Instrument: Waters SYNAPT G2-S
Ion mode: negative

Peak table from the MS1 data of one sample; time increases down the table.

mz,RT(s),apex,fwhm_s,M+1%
854.545,676,5.2e2,11,-
598.371,677,4.0e3,5,32
505.335,677,3.7e3,11,-
988.960,677,1.6e3,14,-
856.502,677,8.9e2,21,-
878.575,677,7.9e2,12,-
798.599,677,5.8e2,9,-
876.467,677,5.4e2,14,-
877.499,678,6.4e2,13,-
915.409,678,6.3e2,11,-
734.540,678,5.4e2,16,-
758.503,678,5.4e2,15,-
833.590,679,5.7e2,13,-
468.324,680,1.0e3,18,-
778.561,681,2.6e3,34,-
805.574,681,2.6e3,13,27
457.295,681,1.7e3,5,-
791.487,681,5.4e2,6,-
851.469,683,2.8e3,25,34
297.243,683,2.7e3,5,-
872.545,683,1.9e3,7,-
814.548,683,1.3e3,7,-
806.534,683,1.3e3,21,-
307.195,683,1.1e3,12,-
705.471,683,1.0e3,31,-
682.589,683,1.0e3,7,-
709.491,683,8.8e2,24,-
799.545,683,8.3e2,21,-
847.521,683,8.3e2,12,-
898.586,683,6.1e2,10,-
768.481,683,4.8e2,10,-
463.288,684,4.0e3,21,-
759.518,684,3.6e3,17,-
725.517,684,2.3e3,17,-
480.324,684,2.1e3,16,-
761.475,684,1.9e3,7,37
703.491,684,1.9e3,5,66
699.496,684,1.5e3,19,45
845.537,684,1.5e3,16,-
848.532,684,1.4e3,10,-
823.547,684,1.2e3,10,-
824.542,684,1.1e3,23,-
706.508,684,1.1e3,9,-
867.559,684,1.1e3,40,-
733.534,684,1.0e3,17,-
871.536,684,1.0e3,19,-
570.510,684,1.0e3,6,-
732.489,684,9.7e2,17,-
912.593,684,9.6e2,20,-
676.491,684,9.5e2,18,-
805.519,684,7.8e2,7,-
536.372,684,7.5e2,17,-
792.514,684,7.5e2,15,-
832.543,684,7.4e2,19,-
928.589,684,6.6e2,14,-
669.450,684,6.4e2,26,-
674.484,684,5.9e2,12,-
337.205,684,5.8e2,17,-
675.358,684,5.6e2,5,-
901.572,684,5.6e2,13,-
878.498,684,5.5e2,16,-
869.576,684,5.0e2,8,-
896.554,684,4.7e2,14,-
621.436,685,1.8e3,10,45
781.501,685,9.8e2,8,-
688.382,685,9.1e2,12,-
787.488,685,8.3e2,22,-
660.387,685,5.5e2,15,-
458.167,686,3.1e3,3,-
831.511,686,4.7e2,5,-
266.151,687,5.3e2,19,-
832.597,688,8.0e2,14,-
555.384,690,2.0e3,7,48
874.559,690,2.0e3,6,-
255.233,690,1.2e3,18,-
737.477,690,1.2e3,6,-
796.518,690,1.1e3,13,-
446.330,690,1.1e3,15,-
845.524,690,1.0e3,13,-
628.543,690,9.8e2,9,37
464.289,690,8.9e2,21,-
754.537,690,7.2e2,8,-
804.520,690,6.8e2,7,-
744.492,690,6.1e2,7,-
800.616,690,5.7e2,7,-
709.482,690,5.2e2,9,-
853.498,690,4.6e2,13,-
794.566,691,4.2e3,28,52
524.278,691,3.6e3,15,36
691.509,691,3.0e3,8,-
795.530,691,2.8e3,7,-
478.294,691,2.6e3,7,-
494.326,691,2.4e3,6,33
745.539,691,2.3e3,5,31
638.572,691,2.3e3,5,40
789.552,691,2.2e3,9,-
692.618,691,2.0e3,5,51
700.526,691,1.9e3,6,-
899.570,691,1.9e3,12,-
731.485,691,1.7e3,7,-
